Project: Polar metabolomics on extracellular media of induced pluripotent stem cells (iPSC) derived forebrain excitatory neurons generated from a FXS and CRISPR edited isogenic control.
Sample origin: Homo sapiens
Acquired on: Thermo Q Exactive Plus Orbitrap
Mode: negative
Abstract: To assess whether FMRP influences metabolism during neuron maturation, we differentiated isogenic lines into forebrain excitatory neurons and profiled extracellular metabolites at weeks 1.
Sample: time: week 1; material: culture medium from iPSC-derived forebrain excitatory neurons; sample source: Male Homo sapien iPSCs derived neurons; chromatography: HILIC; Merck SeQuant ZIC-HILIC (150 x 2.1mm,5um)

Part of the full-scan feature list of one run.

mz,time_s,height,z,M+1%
120.056,244,1.3e6,-,-
130.040,244,1.1e6,-,-
92.024,244,1.1e6,-,-
133.051,244,1.0e6,-,-
122.035,244,9.8e5,-,-
134.071,244,3.0e5,-,-
117.020,244,2.8e5,-,-
166.053,248,1.2e6,-,-
109.040,251,2.7e6,-,-
136.051,251,9.7e5,-,-
133.059,251,3.1e5,-,-
87.007,258,3.4e6,1,3
468.130,258,5.5e5,1,17
398.088,258,3.6e5,1,13
107.035,260,4.8e6,-,-
92.974,261,5.2e6,1,3
220.101,261,7.9e5,1,13
114.055,270,5.9e5,-,-
80.964,270,4.7e5,-,-
106.040,271,1.1e7,-,-
107.035,271,6.0e6,-,-
166.053,271,1.2e6,1,10
81.044,271,6.7e5,-,-
218.103,273,2.1e6,1,10
147.044,286,7.6e5,-,-
147.044,291,3.7e6,-,-
132.056,291,2.5e6,-,-
169.097,291,5.0e5,-,-
164.063,291,4.5e5,-,-
136.051,294,8.9e5,-,-
180.066,294,8.9e5,-,-
93.033,294,5.6e5,-,-
282.135,294,4.6e5,-,-
170.091,294,4.2e5,-,-
164.071,296,8.6e7,1,10
107.035,296,5.8e6,-,-
326.125,296,2.4e6,1,15
145.051,296,2.3e6,-,-
120.056,296,1.1e6,-,-
92.024,296,1.0e6,-,-
